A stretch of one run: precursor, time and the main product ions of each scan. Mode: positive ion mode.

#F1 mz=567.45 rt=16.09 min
91.07 360
159.12 425
173.54 263
227.18 999
281.57 137
282.56 303
282.58 130
283.56 453
284.57 119
299.60 114
300.61 137
309.63 119
310.62 336
310.64 180
311.62 537
312.63 125
363.29 182
567.13 267

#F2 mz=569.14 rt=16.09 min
73.50 23
77.20 21
107.17 23
110.23 23
110.90 26
112.75 23
146.85 45
173.54 46
227.18 32
269.06 29
281.57 432
282.56 999
283.56 234
299.60 487
300.61 85
444.20 29
538.07 619
539.07 393

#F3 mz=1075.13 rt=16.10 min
117.98 44
133.69 51
144.36 50
173.54 859
189.71 63
213.42 58
281.57 354
282.56 999
283.56 256
299.60 292
300.61 107
391.63 66
459.26 72
538.07 646
539.07 526
612.00 70
840.32 141

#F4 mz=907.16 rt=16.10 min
114.19 32
159.12 36
167.22 52
190.26 43
225.27 80
227.18 64
239.33 185
285.29 47
299.36 161
300.36 45
355.42 241
356.42 98
359.38 177
360.39 65
429.51 136
430.52 102
583.83 235
840.33 999

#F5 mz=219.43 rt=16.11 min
57.13 24
70.13 60
83.03 151
88.16 64
89.17 50
91.07 35
97.15 29
103.20 24
106.19 94
115.09 23
154.56 23
171.15 23
173.54 171
173.55 50
194.76 25
201.40 98
219.37 24
219.43 999

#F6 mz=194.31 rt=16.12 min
54.05 20
58.12 205
63.56 19
68.75 19
72.23 21
107.16 132
135.18 918
135.18 39
142.11 18
173.54 270
176.25 119
194.31 999

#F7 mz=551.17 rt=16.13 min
96.85 17
103.81 17
169.76 19
171.31 121
173.54 86
173.55 27
268.53 23
281.57 35
282.56 333
295.60 347
296.59 303
299.60 42
313.63 257
338.43 18
357.50 104
425.56 24
551.13 38
551.18 999

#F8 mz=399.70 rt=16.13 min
64.95 32
66.79 29
89.03 30
146.84 32
146.84 44
146.85 45
146.86 33
173.54 38
173.55 38
178.37 31
197.84 31
255.42 28
258.98 34
301.34 32
311.98 28
358.51 105
399.67 57
399.70 999

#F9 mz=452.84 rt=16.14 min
89.15 425
90.15 22
130.22 57
133.22 363
134.22 20
151.25 35
155.22 32
173.54 56
173.55 54
177.29 64
195.32 32
197.39 34
239.39 999
240.39 87
317.51 24
371.53 51
435.80 47
452.84 33

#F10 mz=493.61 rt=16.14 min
89.60 42
91.01 43
96.90 38
120.46 38
146.85 39
156.43 44
159.71 41
173.54 75
173.55 129
263.54 45
357.50 999
358.50 216
425.56 227
426.56 67
433.90 45
441.00 49
493.84 68
493.88 50

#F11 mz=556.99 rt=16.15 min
81.03 316
87.13 94
89.15 952
90.15 88
91.07 333
133.22 999
134.22 71
159.12 392
173.54 342
177.29 265
217.14 846
227.18 794
327.53 95
353.25 216
371.60 878
372.60 337
421.30 76
556.99 262

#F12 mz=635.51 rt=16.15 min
81.76 24
91.07 298
102.56 27
146.83 23
146.84 26
146.87 23
159.12 394
173.54 55
227.18 999
228.18 37
295.23 66
363.29 192
431.34 91
533.50 23
546.56 25
548.34 22
548.39 23
577.10 24

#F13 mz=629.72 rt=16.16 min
89.15 275
90.15 61
121.41 57
133.22 171
173.54 497
177.29 68
315.17 58
357.50 999
358.51 206
415.67 104
416.67 136
425.56 406
426.56 125
493.61 150
588.13 89
589.14 663
629.92 60
630.00 115

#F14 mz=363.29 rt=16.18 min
78.47 22
89.15 99
91.07 999
133.22 41
151.25 32
159.12 545
173.54 99
173.55 58
181.69 21
195.32 82
227.18 302
363.66 20

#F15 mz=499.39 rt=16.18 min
91.07 577
159.12 537
173.54 24
227.18 999
228.18 53
295.23 40
363.29 62

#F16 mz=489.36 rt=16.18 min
71.05 37
80.28 34
81.03 453
91.07 590
100.85 40
108.37 37
159.12 582
173.54 329
181.49 41
217.14 999
227.18 919
228.18 49
245.12 38
251.35 36
279.69 34
338.64 39
353.25 131

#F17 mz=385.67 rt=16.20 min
82.08 48
87.66 46
89.15 53
98.65 50
105.41 45
115.46 45
135.29 47
173.54 259
189.90 45
213.89 47
220.01 46
247.81 51
321.06 51
324.65 674
385.64 77
385.64 86
385.67 999
385.76 166

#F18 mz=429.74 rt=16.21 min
89.15 21
96.78 17
136.44 17
137.86 17
159.60 16
173.50 17
173.54 46
173.55 47
185.07 17
203.15 17
219.34 17
270.09 16
311.60 167
315.44 16
318.24 19
395.43 19
429.71 25
429.74 999

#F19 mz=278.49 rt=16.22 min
71.07 24
76.41 23
139.88 27
146.84 28
146.85 31
146.86 28
151.21 149
155.28 24
166.25 254
173.54 31
173.55 30
181.78 27
201.25 341
219.27 999
228.86 30
237.39 29
264.60 25
278.49 301

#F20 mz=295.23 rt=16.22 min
61.55 28
73.82 30
74.49 28
74.91 28
83.59 31
91.07 999
92.22 31
97.10 29
108.51 29
122.35 27
159.12 369
173.54 135
173.55 56
210.39 33
227.18 39
233.32 30
256.55 30
295.44 43

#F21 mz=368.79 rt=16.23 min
91.07 9
101.16 12
173.54 10
173.55 10
200.99 7
324.65 338
368.79 999

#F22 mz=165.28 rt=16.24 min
61.27 42
66.10 95
83.14 995
89.46 52
107.17 161
115.77 47
116.19 46
117.71 47
124.18 73
124.21 660
126.93 43
148.23 679
154.58 40
165.28 999
165.29 607

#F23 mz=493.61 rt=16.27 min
84.93 38
87.91 33
95.72 30
101.39 30
120.33 36
145.85 35
166.60 35
173.54 289
192.24 31
196.55 32
245.42 32
296.91 33
357.50 999
358.51 228
398.57 54
403.79 36
425.56 225
493.84 58

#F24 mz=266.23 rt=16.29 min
59.20 37
61.10 47
61.49 37
63.04 703
67.47 37
73.76 36
75.14 37
80.63 36
83.17 41
91.07 288
100.21 99
117.75 38
130.12 999
173.54 460
210.39 158
225.42 539
243.28 37
266.51 92

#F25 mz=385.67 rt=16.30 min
74.86 28
82.11 25
83.34 28
146.85 33
146.86 35
159.12 33
161.46 26
173.54 65
174.38 29
291.45 31
324.65 999
325.65 97
385.60 36
385.64 39
385.67 669
385.76 225

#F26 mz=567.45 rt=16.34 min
91.07 266
159.12 403
227.18 999
228.18 40
282.56 41
282.58 25
283.56 45
295.23 52
310.62 33
310.64 23
311.62 73
363.29 190
431.34 40
567.13 36

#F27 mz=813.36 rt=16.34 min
95.18 45
109.21 37
173.54 69
191.19 20
239.47 88
240.48 28
313.56 32
313.58 999
314.59 333
465.71 42
539.82 119
540.83 54
552.05 369
553.06 295

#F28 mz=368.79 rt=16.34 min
173.54 19
324.65 287
368.79 999

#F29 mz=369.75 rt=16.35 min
86.18 25
173.54 112
173.55 60
324.65 841
325.65 202
369.63 38
369.66 293
369.72 27
369.75 569
369.79 999

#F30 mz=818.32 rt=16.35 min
170.30 69
173.54 929
188.06 66
191.82 71
217.14 228
227.18 223
294.54 78
353.25 94
353.62 152
354.62 109
392.78 68
411.26 94
493.26 93
592.08 387
593.09 999
594.09 374
604.74 74
612.80 81

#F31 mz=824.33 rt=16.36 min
143.12 40
146.84 41
146.85 45
146.86 47
146.86 57
173.54 104
183.53 41
209.58 43
280.72 46
283.51 50
308.37 49
411.63 51
425.56 80
487.62 73
599.86 167
712.09 248
713.10 344
824.33 999

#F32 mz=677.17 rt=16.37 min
86.40 47
95.18 59
100.48 43
173.54 550
216.41 114
235.31 44
266.55 135
275.87 51
284.58 187
285.58 56
372.76 48
426.31 49
482.94 999
483.94 304
500.96 425
501.97 190
587.12 81
677.20 222

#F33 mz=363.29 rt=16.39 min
89.15 50
91.07 999
159.12 517
160.13 22
173.54 24
195.32 41
227.18 209

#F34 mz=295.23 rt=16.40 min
60.84 24
62.16 27
63.61 27
67.19 25
79.84 28
81.03 38
91.07 999
104.25 27
159.12 395
164.78 30
169.25 27
173.54 129
227.18 78
246.23 28
248.41 29
295.41 32
295.43 38
295.44 75

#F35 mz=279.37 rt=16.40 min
173.55 13
201.25 103
219.27 349
220.28 9
279.37 999

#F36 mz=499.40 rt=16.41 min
91.07 546
159.12 516
173.54 85
227.18 999
228.18 60
295.23 42
363.29 52

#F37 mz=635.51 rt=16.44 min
91.07 279
159.12 392
173.54 53
173.55 59
227.18 999
228.18 32
295.23 48
363.29 241
431.34 109

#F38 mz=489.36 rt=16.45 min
81.03 497
89.15 68
89.91 34
91.07 647
133.22 47
144.30 34
146.85 63
146.86 35
159.12 535
170.95 34
173.54 63
217.14 969
227.18 999
257.73 35
342.16 39
347.16 38
353.25 186
398.14 38

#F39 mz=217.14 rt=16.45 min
68.99 14
71.78 13
79.62 13
81.03 468
81.12 15
91.07 100
107.30 13
110.59 14
135.14 15
159.65 14
166.64 14
173.54 50
173.55 52
176.28 16
184.76 14
198.73 15
213.47 17
217.32 999

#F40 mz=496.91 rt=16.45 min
78.61 21
89.15 549
130.22 28
133.22 457
173.54 70
173.55 36
177.29 168
197.39 30
239.39 44
245.20 22
283.46 999
284.46 148
357.50 64
478.80 21
479.87 52
480.88 24
496.91 46

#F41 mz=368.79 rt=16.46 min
91.07 6
97.02 5
173.54 29
324.65 235
368.79 999

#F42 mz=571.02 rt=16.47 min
89.15 952
90.15 33
130.22 32
133.22 692
134.22 54
146.85 30
146.86 28
173.54 50
177.29 215
221.36 53
239.39 29
283.46 34
327.53 43
371.60 999
372.60 219
553.98 34
554.99 31
571.02 327

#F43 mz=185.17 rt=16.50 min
61.99 156
74.32 62
76.02 65
117.09 439
118.10 559
121.08 259
122.09 79
135.85 68
140.13 999
141.14 987
143.13 73
144.12 593
145.13 221
162.13 83
173.54 249
181.19 70
182.20 79
185.17 150

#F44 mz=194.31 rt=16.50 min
58.12 273
107.16 118
135.18 986
135.18 29
173.54 28
173.54 87
173.55 21
176.25 32
194.31 999

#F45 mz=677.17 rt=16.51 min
95.18 36
146.85 40
146.85 32
173.55 37
216.41 109
254.54 30
266.55 197
267.55 37
284.58 219
285.58 52
464.91 99
482.90 39
482.94 999
483.94 374
500.96 584
501.97 254
659.14 63
677.20 32

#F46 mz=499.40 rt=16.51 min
91.07 630
159.12 586
173.54 83
227.18 999
228.18 36
295.23 31
363.29 58

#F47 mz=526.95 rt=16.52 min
89.15 711
90.15 33
130.22 28
133.22 676
134.22 44
173.54 67
177.29 192
178.29 30
221.36 37
239.39 35
283.46 69
327.53 999
328.53 194
509.91 47
526.95 154

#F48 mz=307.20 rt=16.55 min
63.04 344
80.36 36
86.08 59
91.07 719
91.82 31
106.37 32
115.45 34
129.99 36
130.12 999
136.88 33
155.58 31
173.54 122
181.25 40
190.55 33
198.17 80
287.52 35
307.46 70
307.49 55

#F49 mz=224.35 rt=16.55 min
57.00 94
79.13 100
93.16 407
98.07 89
114.08 999
121.18 167
132.11 121
138.10 175
142.10 514
155.14 208
156.13 198
160.13 211
165.22 254
178.13 132
179.17 131
183.17 159
201.17 170
224.35 527

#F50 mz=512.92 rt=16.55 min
85.54 36
87.13 31
89.15 862
91.07 110
130.22 91
133.22 829
134.22 56
159.12 52
173.54 141
177.29 168
239.39 60
283.46 149
284.46 40
309.20 79
327.53 999
328.53 198
495.88 72
512.92 154

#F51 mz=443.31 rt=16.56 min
81.03 48
91.07 999
109.59 41
112.20 45
130.12 78
132.13 39
150.46 45
159.12 381
173.54 101
173.55 172
177.56 43
227.18 226
239.14 170
245.89 43
261.15 163
307.20 303
380.24 40
400.29 40

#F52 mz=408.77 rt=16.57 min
65.25 24
70.35 24
71.16 30
84.98 22
87.84 24
89.15 471
107.18 49
127.49 23
133.22 249
145.51 25
151.25 38
173.54 169
173.55 102
177.29 55
195.32 999
196.32 97
197.39 64
366.97 25

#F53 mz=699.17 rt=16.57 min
83.65 44
86.20 35
88.97 36
119.44 59
146.84 36
146.85 53
156.84 38
167.39 46
168.15 38
173.54 98
218.13 36
227.18 49
254.16 39
266.77 50
400.60 43
522.97 272
523.98 107
699.18 999

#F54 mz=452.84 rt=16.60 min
89.15 601
91.07 40
130.12 33
130.22 61
133.22 419
145.27 28
163.29 61
173.54 50
177.29 94
197.39 34
237.14 26
239.39 999
240.39 80
317.51 75
371.53 113
412.60 46
435.80 60
452.84 34

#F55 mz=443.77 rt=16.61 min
68.56 18
89.15 26
91.07 101
91.07 18
97.41 17
101.48 17
137.17 18
146.84 18
146.85 18
159.12 24
173.55 30
179.66 18
202.22 18
225.31 20
275.52 16
342.30 19
443.74 60
443.77 999

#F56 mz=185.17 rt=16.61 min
57.99 46
59.00 34
61.99 128
99.06 49
117.09 529
118.10 574
121.08 268
140.13 904
141.14 999
144.10 38
144.12 642
145.13 87
162.13 44
173.54 233
181.19 67
182.20 74
185.17 139
185.19 41

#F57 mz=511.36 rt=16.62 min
89.15 75
91.07 999
97.49 65
130.12 147
133.22 134
159.12 288
173.54 120
173.55 83
217.14 80
227.18 494
227.99 85
239.14 233
261.15 164
307.20 557
324.47 61
331.89 70
437.02 60
496.01 67

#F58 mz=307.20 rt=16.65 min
63.04 175
69.86 33
71.16 35
72.57 29
90.59 36
91.07 999
130.12 416
150.25 32
173.54 157
173.55 185
198.17 64
239.14 55
266.22 61
307.49 39

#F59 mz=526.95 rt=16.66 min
89.15 787
90.15 36
91.07 47
130.22 52
133.22 876
134.22 39
173.54 108
173.55 64
177.29 235
195.32 37
221.36 39
239.39 41
283.46 45
323.19 56
327.53 999
328.53 214
509.91 40
526.95 142

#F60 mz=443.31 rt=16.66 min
77.04 25
87.37 26
91.07 999
97.13 25
124.68 25
130.12 26
146.83 25
159.12 308
173.53 26
173.54 113
217.11 33
227.18 217
239.14 199
243.32 25
261.15 184
297.71 28
307.20 227
335.63 25

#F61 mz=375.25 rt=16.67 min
91.07 999
123.78 67
130.12 102
137.32 53
137.71 54
138.66 52
146.06 56
159.12 182
173.54 134
173.55 383
176.03 56
183.67 54
190.48 55
239.14 121
261.15 94
288.78 63
289.17 86
312.20 57

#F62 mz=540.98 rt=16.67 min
89.15 894
90.15 52
91.07 62
113.98 48
133.22 745
173.54 233
177.29 223
197.39 55
201.15 155
220.63 66
239.39 58
294.13 55
327.53 999
328.53 175
396.49 47
399.41 47
523.94 82
540.98 139

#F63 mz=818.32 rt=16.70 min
155.79 47
173.52 46
173.54 263
173.55 210
173.56 49
186.19 42
204.82 46
214.44 51
223.28 51
353.62 145
436.01 55
437.28 68
491.06 53
547.45 52
579.86 125
592.08 999
593.09 671
818.32 447

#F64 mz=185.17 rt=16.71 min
57.99 51
61.99 120
76.02 46
99.06 48
117.09 640
118.10 700
121.08 278
126.10 51
140.13 974
141.14 999
144.12 678
145.13 77
162.13 72
173.54 307
181.19 80
182.20 60
185.17 136
185.19 42

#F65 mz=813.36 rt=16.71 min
95.18 34
109.21 35
173.52 21
173.53 48
173.55 87
239.47 99
257.50 42
313.58 999
314.59 300
465.71 61
539.82 148
540.83 88
552.05 345
553.06 240

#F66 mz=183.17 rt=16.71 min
59.99 205
73.01 22
101.06 39
114.08 94
119.09 469
132.10 30
140.13 25
142.12 999
143.13 21
155.14 86
183.19 62

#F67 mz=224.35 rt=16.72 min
57.00 97
79.13 101
93.16 387
114.08 999
121.18 155
132.11 137
138.10 147
142.10 497
155.14 200
156.13 221
160.13 198
165.22 254
178.13 121
179.17 120
183.14 89
183.17 178
201.17 190
224.35 503

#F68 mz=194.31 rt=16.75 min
58.12 232
107.16 96
112.08 17
130.94 18
135.18 828
135.18 22
149.21 19
153.15 26
173.54 33
173.55 123
176.25 130
194.31 999
194.35 22

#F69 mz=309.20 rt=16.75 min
59.11 262
61.63 65
63.82 60
68.32 65
76.82 60
81.15 82
91.07 999
106.04 61
107.94 60
112.89 66
140.39 65
159.12 243
173.54 237
215.30 60
267.68 62
277.42 87
309.44 289
309.47 109

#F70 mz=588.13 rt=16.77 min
74.36 216
94.27 204
107.15 230
146.85 316
146.85 294
163.80 218
173.54 999
173.55 216
219.08 244
226.39 287
281.80 203
363.42 226
430.38 331
462.08 215

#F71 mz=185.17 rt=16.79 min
57.99 76
59.00 48
61.99 125
99.06 65
117.09 621
118.10 785
121.08 360
126.10 61
140.13 984
141.14 999
142.12 62
144.12 715
145.13 78
162.13 72
173.55 244
181.19 67
182.20 92
185.17 117

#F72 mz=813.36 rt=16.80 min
95.18 65
173.53 70
173.54 395
173.56 88
202.91 52
239.47 87
313.58 999
314.59 655
315.59 136
339.56 53
372.24 51
411.98 52
539.82 79
540.83 157
541.83 64
552.05 232
553.05 462
554.06 195

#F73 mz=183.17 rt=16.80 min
59.99 209
101.06 36
114.08 103
119.09 473
132.11 29
140.13 27
142.12 999
155.14 86
173.54 31
183.19 67

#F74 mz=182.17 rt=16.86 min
56.00 39
57.99 120
59.00 33
99.06 200
100.07 42
113.08 68
117.09 580
118.09 35
118.09 87
118.10 210
119.09 28
126.10 123
127.09 29
140.13 999
141.13 65
141.14 271
141.25 149
142.12 31

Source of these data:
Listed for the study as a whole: Synechococcus, environmental samples
Instrument: Orbitrap ID-X
Extract: PPL solid-phase extraction
Method: Orbitrap ID-X, positive mode, MS2
Data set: DOM Interlab-LCMS 2021 - lab13
MassIVE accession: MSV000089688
